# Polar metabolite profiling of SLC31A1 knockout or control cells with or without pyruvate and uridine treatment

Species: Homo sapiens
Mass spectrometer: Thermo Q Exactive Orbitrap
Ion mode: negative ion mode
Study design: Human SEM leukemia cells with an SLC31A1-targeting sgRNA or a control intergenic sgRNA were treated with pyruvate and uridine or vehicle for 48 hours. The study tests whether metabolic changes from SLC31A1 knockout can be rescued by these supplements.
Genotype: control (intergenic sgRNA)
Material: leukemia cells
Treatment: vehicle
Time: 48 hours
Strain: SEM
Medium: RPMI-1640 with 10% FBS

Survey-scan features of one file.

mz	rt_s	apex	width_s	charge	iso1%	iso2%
189.992	261	2.6e6	22	-	-	-
305.978	261	1.5e6	9	-	-	-
217.987	262	7.0e6	105	-	-	-
176.984	262	2.1e6	19	-	-	-
395.914	264	1.9e6	12	-	-	-
171.015	264	6.8e6	58	-	-	-
162.002	264	5.8e6	65	-	-	-
395.180	264	3.5e6	7	-	-	-
201.002	264	2.7e6	18	-	-	-
189.979	264	2.6e6	12	-	-	-
178.987	264	2.0e6	21	-	-	-
88.107	264	1.5e6	12	-	-	-
139.989	265	2.3e7	71	-	-	-
203.995	265	7.6e6	109	-	-	-
106.996	265	5.4e6	30	-	-	-
214.987	265	4.0e6	65	-	-	-
108.003	265	2.0e6	10	-	-	-
129.019	265	1.9e6	9	-	-	-
172.023	267	8.6e6	111	-	-	-
256.974	267	4.6e6	77	-	-	-
212.018	267	2.1e6	19	-	-	-
262.983	268	2.3e6	4	-	-	-
307.015	268	1.7e6	6	-	-	-
257.993	268	1.8e7	103	-	-	-
204.979	268	5.6e6	109	-	-	-
277.975	268	5.5e6	60	-	-	-
306.967	268	4.0e6	6	-	-	-
258.097	268	3.7e6	15	-	-	-
139.023	268	2.8e6	16	-	-	-
154.003	268	2.6e6	9	-	-	-
394.924	270	8.4e6	6	1	18	-
395.051	270	2.2e6	13	-	-	-
396.022	270	1.9e6	30	-	-	-
260.987	270	2.3e7	109	-	-	-
153.993	270	1.2e7	4	-	-	-
205.987	270	1.1e7	108	-	-	-
394.987	270	9.4e6	16	-	-	-
151.981	270	7.5e6	109	-	-	-
258.088	270	5.4e6	6	-	-	-
200.984	270	1.6e6	10	-	-	-
